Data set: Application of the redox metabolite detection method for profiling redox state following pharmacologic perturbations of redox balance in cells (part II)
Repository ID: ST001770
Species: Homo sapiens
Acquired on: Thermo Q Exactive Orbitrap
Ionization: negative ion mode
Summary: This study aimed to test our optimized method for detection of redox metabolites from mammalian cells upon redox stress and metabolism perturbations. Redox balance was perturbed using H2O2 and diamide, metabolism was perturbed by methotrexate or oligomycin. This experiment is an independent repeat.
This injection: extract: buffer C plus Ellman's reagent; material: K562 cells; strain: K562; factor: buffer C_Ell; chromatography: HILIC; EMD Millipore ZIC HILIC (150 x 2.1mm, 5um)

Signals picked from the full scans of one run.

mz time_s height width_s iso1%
174.099 288 1.9e6 11 -
395.016 288 1.1e6 9 -
110.958 290 2.8e6 11 -
130.051 290 2.2e6 11 -
181.992 290 1.2e6 21 -
416.948 292 1.4e6 85 -
426.938 292 1.2e6 19 -
561.992 294 3.1e6 12 22
166.018 294 2.2e6 11 -
812.924 296 3.3e6 30 30
181.051 296 2.3e6 17 -
494.891 296 1.2e6 14 22
277.995 296 1.1e6 12 -
110.991 298 8.0e6 9 -
167.035 300 2.0e6 15 -
281.249 303 1.2e6 54 23
217.021 305 2.2e6 30 -
126.986 305 1.5e6 26 -
362.994 307 8.3e7 30 15
228.013 307 6.1e7 23 13
269.039 307 4.3e6 23 13
319.004 307 1.9e6 23 16
94.981 307 1.6e6 68 -
272.003 309 2.8e7 23 15
198.015 309 1.4e7 26 15
277.009 309 3.2e6 30 17
170.020 311 1.8e6 23 -
364.999 311 1.5e6 30 -
275.013 313 7.4e7 29 13
230.008 313 2.7e6 23 -
758.971 315 1.6e7 32 34
89.024 315 8.1e6 6 -
245.015 315 7.7e6 28 12
273.998 315 1.4e6 21 24
726.997 317 8.3e6 24 38
166.055 317 1.2e6 75 -
130.087 322 9.3e7 15 6
129.019 322 1.8e6 21 -
160.062 322 1.4e6 24 9
89.024 324 2.2e8 6 -
137.105 324 1.4e6 17 -
89.024 330 4.2e8 11 0
553.004 330 1.0e6 32 -
90.028 332 1.5e7 24 1
87.009 332 1.1e6 28 -
91.029 335 3.1e6 28 -
187.042 339 1.2e7 26 5
186.046 339 2.9e6 26 -
89.024 341 4.4e8 15 -
89.022 343 2.0e6 6 -
130.087 347 6.3e7 17 7
89.025 350 2.6e8 9 -
137.105 350 1.1e6 15 -
89.025 356 9.5e7 9 -
203.083 367 6.5e6 20 12
148.044 367 4.7e6 20 6
111.009 367 1.2e6 26 6
254.016 378 8.5e6 16 7
236.005 378 1.9e6 16 6
217.083 380 1.1e6 13 -
320.063 383 1.0e7 8 14
128.035 384 5.7e8 9 6
302.052 384 6.8e6 8 13
173.009 384 5.1e6 13 7
279.060 384 3.7e6 8 12
257.078 384 3.6e6 4 11
142.999 384 3.5e6 30 -
730.993 384 2.2e6 6 -
129.032 384 2.0e6 9 -
651.092 384 1.8e6 9 36
386.974 384 1.6e6 9 14
373.018 384 1.5e6 6 9
189.004 384 1.1e6 11 -
364.992 385 1.5e8 8 15
274.000 386 2.3e7 6 12
230.011 386 6.2e6 6 14
153.997 386 6.2e6 11 6
123.999 386 4.0e6 9 -
321.001 386 3.8e6 8 13
752.977 386 3.0e6 9 36
241.021 386 2.7e6 6 15
165.997 386 1.9e6 11 -
150.002 386 1.8e6 9 -
167.005 386 1.6e6 11 -
150.017 386 1.6e6 13 -
197.031 386 1.5e6 9 18
120.999 386 1.1e6 9 -
236.005 391 1.5e6 10 8
254.016 392 5.9e6 10 7
146.046 393 1.3e7 13 6
129.039 397 1.3e6 15 -
189.041 399 2.3e6 13 8
320.063 399 1.9e6 20 -
302.052 401 1.1e6 20 12
166.055 402 1.1e6 24 -
243.062 403 1.3e6 14 9
126.905 404 2.3e6 11 -
75.009 410 1.2e6 13 -
116.072 415 1.5e7 13 6
166.055 415 1.0e6 13 -
151.026 419 4.6e6 13 6
166.055 423 1.2e6 7 -
129.019 426 9.5e6 54 -
94.981 428 1.5e6 41 -
333.019 430 2.7e6 16 -
166.055 432 1.0e6 11 -
114.056 434 3.0e7 13 6
121.030 436 1.4e6 33 -
128.035 441 1.6e6 24 -
94.981 441 1.5e6 24 -
173.009 443 2.6e6 87 7
180.067 445 2.1e7 15 10
261.062 445 2.6e6 14 11
151.061 445 2.0e6 15 5
383.123 445 1.4e6 11 22
142.999 445 1.4e6 50 6
348.964 445 1.3e6 15 13
202.049 445 1.1e6 17 11
190.094 447 1.0e6 15 -
105.019 452 6.4e6 13 4
149.046 454 2.1e6 15 5
129.019 471 6.9e6 48 -
94.981 471 1.4e6 11 -
128.035 471 1.2e6 13 -
367.106 472 2.8e6 13 14
165.020 473 6.4e6 46 -
89.024 473 3.2e6 43 -
121.030 473 2.5e6 43 8
190.036 473 1.7e6 33 8
71.014 473 1.5e6 15 -
179.056 473 1.3e6 22 7
130.015 475 1.0e6 13 6
327.057 479 4.0e6 13 12
323.080 479 1.6e6 13 11
287.052 480 3.7e6 14 11
167.021 486 7.7e6 13 6
335.050 486 1.2e6 8 8
355.053 488 3.2e6 14 14
331.054 488 2.4e6 9 12
359.049 488 1.0e6 10 11
163.025 491 3.1e7 17 6
103.004 491 7.1e6 15 3
211.002 491 1.1e6 11 5
307.048 493 2.1e6 11 10
353.090 493 1.2e6 12 11
245.043 494 1.6e6 11 8
135.030 495 4.1e7 15 4
181.072 495 1.1e7 13 7
106.996 495 2.6e6 9 -
325.095 495 1.9e6 12 9
279.053 497 3.1e6 10 -
316.991 499 8.2e7 15 10
197.987 499 6.3e7 17 8
153.997 499 9.2e6 17 7
634.992 499 7.6e6 12 27
185.969 499 2.1e6 17 6
229.959 499 1.4e6 15 9
184.961 499 1.1e6 15 -
320.998 500 1.5e6 14 12
656.974 501 2.5e6 15 29
270.946 501 2.1e6 14 9
338.973 501 1.8e6 18 13
129.020 504 7.4e6 9 -
142.999 504 3.4e6 9 -
208.986 508 8.2e6 17 -
217.048 508 3.0e6 19 8
180.991 508 1.9e6 13 -
189.004 508 1.8e6 21 10
161.009 508 1.1e6 52 -
145.014 510 1.5e8 13 6
226.997 510 9.8e7 15 7
173.009 510 1.3e7 17 7
142.999 510 1.0e7 15 7
99.009 510 8.3e6 17 3
111.009 510 4.4e6 15 7
115.004 510 4.4e6 13 -
210.983 510 2.6e6 17 7
117.019 510 2.3e6 19 -
112.988 510 2.2e6 17 -
229.997 510 2.1e6 16 -
129.019 512 1.3e7 41 6
96.970 512 8.1e6 19 2
190.036 512 5.0e6 13 6
92.928 512 1.6e6 13 -
94.925 512 1.3e6 11 -
290.089 512 1.1e6 9 10
244.023 512 1.1e6 10 -
275.054 512 1.1e6 10 -
215.033 514 1.4e8 11 6
228.994 514 3.3e7 15 -
85.030 514 2.0e6 45 5
226.013 516 3.0e6 18 -
128.035 516 2.2e6 21 -
113.024 519 2.1e6 6 -
118.051 521 6.3e6 13 4
367.106 521 3.5e6 26 -
292.073 521 2.3e6 11 9
308.099 521 1.7e6 14 -
101.024 523 1.9e6 21 -
242.080 523 1.6e6 13 10
